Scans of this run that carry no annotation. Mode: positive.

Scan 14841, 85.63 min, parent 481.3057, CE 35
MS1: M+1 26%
```text
- 464.1114,100
- 438.2657,3
- 436.2189,5
- 420.3355,6
- 375.2932,3
- 340.3786,68
- 339.6858,6
- 266.2904,3
- 255.1375,2
```

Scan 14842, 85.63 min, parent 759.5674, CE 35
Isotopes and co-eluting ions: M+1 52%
```text
- 741.1107,42
- 699.5847,72
- 693.3378,100
- 690.5784,68
- 685.6845,42
- 657.3516,53
- 597.5038,41
- 575.6133,44
- 551.4131,43
- 497.7289,74
- 479.4352,45
- 405.2610,69
- 391.4210,25
- 367.3482,45
```

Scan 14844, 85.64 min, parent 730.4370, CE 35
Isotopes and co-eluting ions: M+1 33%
```text
- 713.4271,10
- 712.6215,8
- 711.5760,26
- 695.3320,27
- 677.7158,10
- 656.1412,10
- 626.7829,11
- 617.3093,9
- 533.2936,100
- 517.7894,11
- 516.4747,12
- 515.3342,9
- 323.2171,11
- 249.2653,9
```

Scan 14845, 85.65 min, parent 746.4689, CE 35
```text
- 728.9435,36
- 728.0218,58
- 716.5645,46
- 696.1828,39
- 688.2913,30
- 612.1060,25
- 558.4390,27
- 539.5748,26
- 528.5269,31
- 517.5042,100
- 499.4261,54
- 489.1490,41
- 349.1099,24
- 254.7867,26
```

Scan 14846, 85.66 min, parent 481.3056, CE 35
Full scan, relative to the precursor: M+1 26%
```text
- 464.2754,100
- 463.6658,8
- 437.4185,2
- 420.1112,6
- 419.0752,2
- 352.3752,3
- 340.3321,62
- 339.3803,6
- 175.0598,2
```

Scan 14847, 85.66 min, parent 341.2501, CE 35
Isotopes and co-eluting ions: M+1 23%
```text
- 323.2017,100
- 305.2695,4
- 295.3266,3
- 259.2632,3
- 247.2033,7
- 245.1945,4
- 243.2099,7
- 231.1332,3
- 186.9941,3
- 173.0511,3
- 156.9228,2
- 149.0805,3
- 135.0627,7
- 121.0863,4
```

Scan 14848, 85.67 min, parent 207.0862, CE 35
```text
- 192.1147,18
- 189.0258,27
- 179.0534,11
- 177.0994,21
- 176.0577,100
- 175.1731,21
- 151.0684,23
- 148.8812,2
- 146.8593,11
- 144.9776,7
- 133.0451,12
- 128.9185,9
- 88.9604,3
- 68.9009,2
```

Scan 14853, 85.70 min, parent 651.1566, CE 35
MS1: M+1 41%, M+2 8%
```text
- 633.2582,3
- 632.6415,2
- 565.2715,3
- 519.1222,62
- 501.1517,2
- 475.1940,3
- 433.0847,4
- 403.1362,4
- 271.0548,100
```

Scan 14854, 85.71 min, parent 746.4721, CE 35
```text
- 729.2957,52
- 727.7560,32
- 700.3334,16
- 583.4803,34
- 564.8752,48
- 548.9600,18
- 517.4979,100
- 499.4371,61
- 469.4345,17
- 425.1857,34
- 370.0174,18
- 355.3359,20
- 339.0291,16
- 247.1128,20
```

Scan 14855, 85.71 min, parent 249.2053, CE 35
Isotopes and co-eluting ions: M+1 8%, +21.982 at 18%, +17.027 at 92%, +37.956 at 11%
```text
- 230.9899,9
- 174.9084,4
- 173.0428,37
- 122.9375,100
- 116.9120,5
- 115.0170,10
- 109.1103,2
- 104.9516,43
- 100.9237,2
```

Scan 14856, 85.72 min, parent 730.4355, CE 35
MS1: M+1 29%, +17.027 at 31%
```text
- 713.0076,27
- 712.0931,100
- 701.7196,23
- 695.3509,30
- 694.3183,21
- 677.3832,30
- 533.4921,69
- 532.8840,56
- 517.4521,22
- 499.3358,34
- 475.2698,18
- 453.1846,20
- 422.2670,19
- 405.3883,20
```

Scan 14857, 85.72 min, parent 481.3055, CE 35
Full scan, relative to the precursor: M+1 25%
```text
- 465.4562,4
- 464.1694,100
- 447.3337,4
- 422.3189,2
- 420.0052,10
- 340.3331,77
- 339.2291,4
- 283.1831,2
```

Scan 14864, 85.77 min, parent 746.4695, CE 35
```text
- 736.9035,22
- 729.3420,15
- 728.3499,35
- 713.9833,23
- 709.2003,13
- 699.4410,15
- 665.2764,19
- 625.4598,25
- 608.2073,14
- 549.1766,19
- 539.2646,21
- 517.3128,100
- 499.2370,55
- 435.2263,13
```

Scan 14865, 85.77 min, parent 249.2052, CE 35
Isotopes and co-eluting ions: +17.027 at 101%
```text
- 231.1281,8
- 221.2036,2
- 203.0940,2
- 193.0069,2
- 175.0355,4
- 173.0584,45
- 132.9821,3
- 122.9151,100
- 116.9643,7
- 114.9396,16
- 104.9430,42
- 100.9786,2
```

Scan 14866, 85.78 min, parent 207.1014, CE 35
```text
- 192.0924,18
- 189.0155,6
- 179.0396,10
- 177.0349,15
- 176.0372,100
- 175.0738,15
- 151.0877,9
- 146.9375,4
- 133.0499,2
```

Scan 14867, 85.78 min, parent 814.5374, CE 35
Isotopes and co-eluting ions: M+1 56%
```text
- 805.6016,50
- 796.7144,41
- 782.8768,37
- 740.2447,51
- 697.8943,62
- 672.3268,45
- 652.5292,100
- 632.0451,59
- 554.3268,82
- 525.4039,59
- 505.0561,47
- 504.3533,92
- 479.3359,34
- 268.2626,31
```

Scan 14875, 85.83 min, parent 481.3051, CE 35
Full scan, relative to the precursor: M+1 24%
```text
- 463.1357,100
- 419.3312,6
- 339.3833,81
```

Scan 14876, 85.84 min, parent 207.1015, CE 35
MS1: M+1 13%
```text
- 192.0507,16
- 189.0415,3
- 179.0096,8
- 177.0790,14
- 176.0381,100
- 175.0054,14
- 151.0152,6
- 147.0661,3
```

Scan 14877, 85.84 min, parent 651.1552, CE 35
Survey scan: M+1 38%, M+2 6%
```text
- 564.9354,3
- 519.1490,54
- 475.2474,3
- 433.1442,4
- 271.1369,100
```

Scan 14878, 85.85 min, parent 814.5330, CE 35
```text
- 797.7890,13
- 796.7132,100
- 778.1284,15
- 776.2397,13
- 743.4439,58
- 706.5004,16
- 623.6506,24
- 582.7921,15
- 504.9415,23
- 480.5097,22
- 321.2736,38
- 282.2968,25
- 272.2940,22
- 233.1300,21
```

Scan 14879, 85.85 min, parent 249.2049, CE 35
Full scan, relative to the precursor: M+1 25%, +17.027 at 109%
```text
- 231.0767,5
- 172.9038,19
- 122.9827,100
- 116.9911,3
- 115.0566,6
- 105.0420,45
```

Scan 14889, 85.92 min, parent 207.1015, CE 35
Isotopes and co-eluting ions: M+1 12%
```text
- 192.0866,14
- 179.1048,8
- 177.0413,14
- 176.0459,100
- 175.0000,14
- 151.0040,6
- 147.0222,3
```

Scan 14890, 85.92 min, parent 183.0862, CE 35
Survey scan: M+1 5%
```text
- 164.9254,100
- 146.9764,63
- 141.8847,3
- 128.9961,12
- 111.0154,3
- 98.9859,2
- 68.9549,4
```

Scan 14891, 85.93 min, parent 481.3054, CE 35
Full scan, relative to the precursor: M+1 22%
```text
- 463.2567,100
- 419.1393,10
- 339.3132,81
- 265.1699,2
```

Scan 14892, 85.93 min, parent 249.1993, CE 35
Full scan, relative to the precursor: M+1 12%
```text
- 173.0298,7
- 122.9221,100
- 114.8996,2
- 104.9389,45
```

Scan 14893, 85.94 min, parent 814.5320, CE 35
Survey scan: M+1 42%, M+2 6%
```text
- 796.8085,45
- 778.4658,50
- 743.4866,43
- 740.3332,86
- 716.3685,33
- 689.5093,100
- 684.0523,32
- 682.3346,52
- 652.8381,30
- 652.2173,78
- 554.5656,93
- 498.4401,28
- 383.1508,43
- 327.1236,42
```

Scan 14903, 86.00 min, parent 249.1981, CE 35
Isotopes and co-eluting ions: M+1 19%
```text
- 173.0239,3
- 122.9749,100
- 104.9621,47
```

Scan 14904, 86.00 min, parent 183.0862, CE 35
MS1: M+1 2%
```text
- 164.9654,100
- 146.9751,65
- 141.9430,3
- 128.9301,11
- 123.1131,3
- 111.0061,4
- 98.9883,3
- 68.9567,4
```

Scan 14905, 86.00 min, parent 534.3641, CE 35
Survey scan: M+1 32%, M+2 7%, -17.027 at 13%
```text
- 517.9063,13
- 516.2361,70
- 507.2202,14
- 499.1418,37
- 451.0536,13
- 432.4370,12
- 408.7386,24
- 386.2893,22
- 354.9995,100
- 337.3165,32
- 299.1852,31
- 259.2884,26
- 183.0619,24
- 175.0293,12
```

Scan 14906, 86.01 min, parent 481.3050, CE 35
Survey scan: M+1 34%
```text
- 463.2575,100
- 419.0121,8
- 339.3134,65
```

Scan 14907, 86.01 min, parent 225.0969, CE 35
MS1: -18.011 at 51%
```text
- 210.0327,100
- 209.0982,10
- 207.1391,68
- 197.1105,15
- 195.1793,10
- 189.1333,10
- 183.9976,31
- 183.0650,15
- 179.1048,12
- 169.0338,13
- 167.1324,5
- 165.0671,7
- 147.0608,9
- 104.9375,5
```

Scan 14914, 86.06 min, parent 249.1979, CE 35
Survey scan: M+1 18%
```text
- 172.9810,2
- 122.9587,100
- 104.9674,48
```

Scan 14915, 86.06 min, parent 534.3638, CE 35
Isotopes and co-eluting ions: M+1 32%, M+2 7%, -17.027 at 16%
```text
- 525.3463,15
- 517.3392,37
- 516.4424,100
- 515.5722,70
- 506.3222,15
- 499.4713,44
- 498.7659,33
- 488.1107,17
- 377.3276,19
- 355.0650,51
- 310.3876,17
- 296.3240,28
- 282.0536,32
- 206.9709,16
```

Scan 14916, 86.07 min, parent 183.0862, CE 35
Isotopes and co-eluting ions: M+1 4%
```text
- 164.9422,100
- 146.9847,60
- 141.8559,4
- 128.9327,12
- 110.9893,4
- 98.8920,3
- 68.8907,4
```

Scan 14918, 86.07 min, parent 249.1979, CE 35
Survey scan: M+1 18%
```text
- 123.9938,81
- 123.0068,100
- 105.9813,40
- 104.9559,44
```

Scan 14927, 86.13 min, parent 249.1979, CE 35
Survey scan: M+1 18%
```text
- 122.9424,100
- 104.9754,47
```

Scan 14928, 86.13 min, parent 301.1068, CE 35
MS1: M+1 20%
```text
- 233.0052,100
```

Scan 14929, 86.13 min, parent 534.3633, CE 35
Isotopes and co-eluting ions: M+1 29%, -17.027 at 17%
```text
- 516.9739,48
- 516.3568,80
- 515.7498,58
- 499.3065,100
- 497.8961,22
- 475.4844,21
- 474.2673,35
- 444.0239,42
- 390.3118,29
- 375.3406,20
- 355.1491,88
- 322.2411,36
- 282.2953,68
- 174.8813,19
```

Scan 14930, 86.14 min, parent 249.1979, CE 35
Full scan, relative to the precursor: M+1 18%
```text
- 123.9795,97
- 122.9995,100
- 106.0328,42
- 104.9645,52
```

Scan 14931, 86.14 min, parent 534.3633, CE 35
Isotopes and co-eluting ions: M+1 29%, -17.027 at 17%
```text
- 517.3065,100
- 501.3213,16
- 500.3777,29
- 477.2952,13
- 475.2975,21
- 419.1616,20
- 356.1503,13
- 355.1172,24
- 345.2514,11
- 317.1559,14
- 296.3333,18
- 295.1865,16
- 284.3046,20
- 269.2071,13
```

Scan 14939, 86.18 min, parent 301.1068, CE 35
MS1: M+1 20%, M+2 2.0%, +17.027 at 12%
```text
- 233.0342,100
```

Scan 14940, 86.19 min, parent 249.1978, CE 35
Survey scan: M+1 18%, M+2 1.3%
```text
- 124.0118,89
- 123.0123,100
- 106.0695,41
- 104.9283,45
```

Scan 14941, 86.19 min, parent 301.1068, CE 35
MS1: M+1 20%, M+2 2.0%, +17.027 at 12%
```text
- 234.0692,100
- 233.0946,46
```

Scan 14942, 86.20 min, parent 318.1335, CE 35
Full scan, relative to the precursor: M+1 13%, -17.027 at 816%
```text
- 308.8889,12
- 301.0997,26
- 300.2280,100
- 299.2676,37
- 290.0804,12
- 275.1369,18
- 254.7677,9
- 234.1338,15
- 233.1820,9
- 231.2149,9
- 229.1333,13
- 201.1479,9
- 187.2065,7
- 108.9207,6
```

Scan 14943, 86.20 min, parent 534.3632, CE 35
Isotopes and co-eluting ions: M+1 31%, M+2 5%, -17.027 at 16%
```text
- 519.4630,22
- 518.0339,51
- 517.2630,100
- 499.9927,61
- 489.4532,17
- 479.3332,16
- 475.2135,30
- 449.2426,19
- 421.4989,28
- 377.1181,17
- 373.1111,23
- 335.3511,16
- 296.2926,15
- 287.0364,22
```

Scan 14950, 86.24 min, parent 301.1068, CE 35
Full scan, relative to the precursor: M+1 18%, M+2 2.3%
```text
- 287.1958,3
- 234.0758,100
- 233.0157,39
```

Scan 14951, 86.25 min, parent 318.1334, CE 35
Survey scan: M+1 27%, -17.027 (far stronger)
```text
- 303.9280,29
- 300.8974,70
- 300.2097,100
- 290.3242,24
- 288.3114,16
- 281.3537,30
- 272.1234,15
- 269.3256,20
- 260.0880,14
- 243.1525,17
- 234.0543,60
- 224.0196,27
- 184.0581,14
- 170.8421,19
```

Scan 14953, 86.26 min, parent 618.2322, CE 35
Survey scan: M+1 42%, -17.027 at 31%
```text
- 601.3214,30
- 600.4725,100
- 599.4478,38
- 581.7252,34
- 564.4781,33
- 541.9200,24
- 532.1476,24
- 468.1984,29
- 422.3193,60
- 365.1542,29
- 353.7793,24
- 310.3174,38
- 277.3060,34
- 271.0194,22
```

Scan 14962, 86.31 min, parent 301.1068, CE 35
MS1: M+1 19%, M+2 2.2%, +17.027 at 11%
```text
- 233.9972,100
- 233.0063,42
```

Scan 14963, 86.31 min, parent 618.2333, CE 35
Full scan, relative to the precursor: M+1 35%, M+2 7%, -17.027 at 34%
```text
- 600.1369,100
- 599.1526,15
- 595.8434,21
- 574.6841,12
- 538.1262,24
- 524.5475,12
- 515.6675,15
- 467.0274,30
- 446.2983,19
- 444.4030,21
- 404.3995,16
- 315.0803,14
- 269.9669,13
- 213.0176,15
```

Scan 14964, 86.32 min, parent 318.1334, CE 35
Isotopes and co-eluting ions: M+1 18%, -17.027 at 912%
```text
- 302.9315,30
- 301.1614,40
- 300.2177,100
- 299.1538,25
- 287.3129,14
- 282.2999,17
- 264.2032,15
- 234.2308,18
- 231.2404,10
- 208.1808,10
- 198.9687,12
- 158.9598,11
- 111.9549,20
- 108.9257,11
```

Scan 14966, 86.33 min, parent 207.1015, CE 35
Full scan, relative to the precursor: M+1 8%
```text
- 192.1016,17
- 189.0017,4
- 179.0503,8
- 177.1181,14
- 176.0773,100
- 175.1561,17
- 150.9892,7
- 146.9639,3
```

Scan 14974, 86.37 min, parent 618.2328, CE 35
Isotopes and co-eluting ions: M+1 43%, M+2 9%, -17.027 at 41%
```text
- 600.5415,100
- 599.1858,42
- 560.4416,51
- 555.1992,40
- 550.3289,26
- 548.4854,30
- 515.0113,32
- 479.5872,44
- 459.4008,30
- 430.4336,36
- 407.2656,27
- 383.1873,26
- 327.3929,29
- 219.1850,26
```

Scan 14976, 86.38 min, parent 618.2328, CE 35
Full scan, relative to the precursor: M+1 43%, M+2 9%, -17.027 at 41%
```text
- 601.6173,100
- 573.4476,30
- 559.4349,28
- 550.7613,18
- 519.4253,16
- 500.1315,42
- 489.4540,18
- 471.2527,30
- 469.1632,72
- 429.1702,38
- 406.1993,17
- 255.3041,16
- 236.9353,17
- 207.0431,24
```

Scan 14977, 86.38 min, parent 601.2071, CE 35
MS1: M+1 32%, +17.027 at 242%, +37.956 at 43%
```text
- 583.3475,100
- 582.5565,87
- 565.2640,44
- 509.2266,63
- 501.1202,72
- 497.4321,74
- 488.7609,40
- 485.1733,39
- 471.7481,44
- 450.8240,62
- 445.3814,39
- 374.0356,41
- 271.2136,39
- 232.8790,40
```

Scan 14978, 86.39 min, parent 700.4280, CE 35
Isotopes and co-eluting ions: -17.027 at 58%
```text
- 683.4594,12
- 682.3575,50
- 666.9068,12
- 665.5485,12
- 664.9152,16
- 647.2758,53
- 611.5433,14
- 503.3707,100
- 485.3449,90
- 449.1613,17
- 445.1987,14
- 400.3953,17
- 278.9911,17
- 277.2652,13
```

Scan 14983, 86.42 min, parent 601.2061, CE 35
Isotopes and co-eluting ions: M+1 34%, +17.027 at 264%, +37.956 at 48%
```text
- 583.7830,18
- 582.9862,100
- 565.8585,16
- 565.1656,20
- 555.4883,23
- 527.3585,14
- 516.1150,41
- 507.3354,16
- 442.0424,14
- 407.1529,17
- 385.2299,13
- 301.0468,40
- 271.2527,28
- 233.1075,67
```

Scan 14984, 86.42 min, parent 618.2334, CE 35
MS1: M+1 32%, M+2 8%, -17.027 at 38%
```text
- 601.4313,100
- 600.6755,48
- 559.4434,21
- 543.1498,27
- 503.2518,23
- 489.4607,30
- 437.4506,20
- 413.4252,22
- 359.4423,25
- 358.0461,22
- 353.2187,35
- 301.1790,32
- 295.1895,23
- 283.2063,24
```

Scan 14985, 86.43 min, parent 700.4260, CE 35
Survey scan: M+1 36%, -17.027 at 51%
```text
- 683.3559,28
- 682.1932,14
- 681.3754,15
- 666.0528,17
- 665.0281,31
- 647.3911,21
- 610.3676,15
- 550.7205,11
- 549.8221,17
- 521.4243,22
- 503.3191,100
- 485.2942,100
- 423.8367,11
- 351.1521,18
```

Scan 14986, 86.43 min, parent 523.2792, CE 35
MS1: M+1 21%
```text
- 505.3178,14
- 504.5926,2
- 337.3755,100
```

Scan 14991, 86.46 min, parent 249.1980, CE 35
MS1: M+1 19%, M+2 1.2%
```text
- 172.9277,2
- 122.9711,100
- 105.0213,47
```

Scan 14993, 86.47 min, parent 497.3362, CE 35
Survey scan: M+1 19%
```text
- 479.3653,100
- 185.0341,38
```

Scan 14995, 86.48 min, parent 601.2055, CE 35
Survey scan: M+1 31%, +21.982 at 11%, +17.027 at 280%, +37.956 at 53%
```text
- 586.2643,33
- 583.3750,75
- 582.6002,64
- 571.2852,40
- 566.4922,34
- 559.5111,28
- 555.2537,36
- 543.2780,31
- 515.3868,41
- 497.3961,42
- 483.3358,34
- 450.8543,29
- 301.0942,100
- 233.1091,27
```

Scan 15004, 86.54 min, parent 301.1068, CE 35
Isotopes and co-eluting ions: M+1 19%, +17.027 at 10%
```text
- 233.0490,100
```

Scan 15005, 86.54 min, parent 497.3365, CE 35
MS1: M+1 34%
```text
- 479.3072,100
- 185.0320,29
- 184.3648,2
```

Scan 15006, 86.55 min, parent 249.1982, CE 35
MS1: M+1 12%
```text
- 173.0347,3
- 122.9825,100
- 104.9288,44
```

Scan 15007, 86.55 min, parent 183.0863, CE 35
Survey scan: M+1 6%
```text
- 164.9606,100
- 147.0391,59
- 128.9719,10
- 110.9981,4
- 98.9634,3
```

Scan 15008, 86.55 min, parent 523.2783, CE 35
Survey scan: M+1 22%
```text
- 505.3085,15
- 504.6789,2
- 337.2576,100
```

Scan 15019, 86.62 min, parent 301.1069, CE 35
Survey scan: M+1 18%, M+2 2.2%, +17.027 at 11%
```text
- 233.0267,100
```

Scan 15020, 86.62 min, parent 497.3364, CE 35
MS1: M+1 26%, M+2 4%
```text
- 479.3548,100
- 185.0367,32
```

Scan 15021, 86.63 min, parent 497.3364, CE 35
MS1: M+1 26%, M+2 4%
```text
- 480.3380,100
- 186.0171,6
- 185.0125,29
```

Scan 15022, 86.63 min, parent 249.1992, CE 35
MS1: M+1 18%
```text
- 172.9570,3
- 122.9740,100
- 104.9105,44
```

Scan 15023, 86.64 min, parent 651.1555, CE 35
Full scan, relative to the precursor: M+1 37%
```text
- 633.3184,3
- 565.0946,6
- 519.0783,63
- 492.3445,4
- 491.6924,3
- 475.2174,3
- 433.1073,6
- 271.0315,100
```

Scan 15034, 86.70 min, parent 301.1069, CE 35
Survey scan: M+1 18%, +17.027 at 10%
```text
- 233.0311,100
```

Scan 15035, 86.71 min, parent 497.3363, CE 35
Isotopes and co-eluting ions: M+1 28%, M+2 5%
```text
- 480.3217,100
- 186.0659,8
- 184.9894,31
```

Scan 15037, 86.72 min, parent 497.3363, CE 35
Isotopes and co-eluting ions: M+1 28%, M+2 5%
```text
- 481.3733,100
- 479.4311,4
- 187.0744,6
- 186.1291,9
- 185.0088,22
```

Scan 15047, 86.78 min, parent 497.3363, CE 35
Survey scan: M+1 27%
```text
- 480.3016,100
- 186.0960,7
- 184.9868,29
```

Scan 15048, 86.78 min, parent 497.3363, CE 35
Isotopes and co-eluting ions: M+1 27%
```text
- 481.4249,100
- 479.4660,5
- 187.0753,7
- 186.0314,11
- 185.0183,25
```

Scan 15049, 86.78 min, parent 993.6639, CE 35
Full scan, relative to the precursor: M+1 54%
```text
- 601.1851,10
- 511.3102,8
- 497.2896,100
- 479.4030,35
```

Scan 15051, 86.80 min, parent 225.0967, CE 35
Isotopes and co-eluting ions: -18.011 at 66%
```text
- 208.9313,6
- 208.0828,10
- 207.0677,100
- 196.9370,15
- 188.9563,15
- 183.9651,49
- 183.0845,27
- 179.0757,13
- 169.0518,9
- 165.0311,15
- 146.9758,13
- 137.0925,7
- 123.0269,8
- 104.8652,7
```

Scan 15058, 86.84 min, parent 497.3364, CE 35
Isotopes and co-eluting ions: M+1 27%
```text
- 481.3078,100
- 479.4189,4
- 187.0007,6
- 186.1188,10
- 185.0075,24
```

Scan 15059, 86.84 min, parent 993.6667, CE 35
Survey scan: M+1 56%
```text
- 933.5571,2
- 601.3057,8
- 511.4801,8
- 497.3310,100
- 479.4839,40
- 478.7766,3
```

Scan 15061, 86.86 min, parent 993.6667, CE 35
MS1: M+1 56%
```text
- 934.5375,3
- 602.2316,8
- 601.1880,8
- 512.5245,5
- 511.3225,8
- 498.4337,93
- 497.2832,100
- 481.0328,3
- 480.3547,24
- 479.4025,41
```

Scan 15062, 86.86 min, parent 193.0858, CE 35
```text
- 160.9708,100
```

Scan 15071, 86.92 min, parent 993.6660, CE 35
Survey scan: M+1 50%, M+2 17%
```text
- 601.1929,10
- 511.4277,5
- 497.3254,100
- 479.3529,38
```

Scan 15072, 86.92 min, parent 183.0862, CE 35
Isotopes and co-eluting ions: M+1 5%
```text
- 164.9142,100
- 146.9843,61
- 142.0049,3
- 128.9438,11
- 111.0339,3
- 98.9037,3
- 68.9905,4
```

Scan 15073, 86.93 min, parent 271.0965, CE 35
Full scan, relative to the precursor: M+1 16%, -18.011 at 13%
```text
- 203.0247,100
```

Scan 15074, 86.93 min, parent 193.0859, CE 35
```text
- 161.0048,100
```

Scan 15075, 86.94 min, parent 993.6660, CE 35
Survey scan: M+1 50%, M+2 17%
```text
- 602.4214,9
- 601.2987,8
- 512.2542,4
- 511.2767,6
- 498.4434,80
- 497.3253,100
- 480.3364,30
- 479.3558,31
```

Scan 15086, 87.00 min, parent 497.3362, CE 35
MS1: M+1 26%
```text
- 479.3481,100
- 478.7416,6
- 184.9793,37
```

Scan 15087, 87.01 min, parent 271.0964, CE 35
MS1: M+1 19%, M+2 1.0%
```text
- 202.9639,100
```

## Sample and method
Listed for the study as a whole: Petroselinum crispum, blank sample
Acquired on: LTQ-FT (Thermo Fisher Scientific)
Run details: cultivar: Paramount; treatment: greenhouse grown, 15N labeled; tissue: shoot
Title: LC-MS analysis of parsley
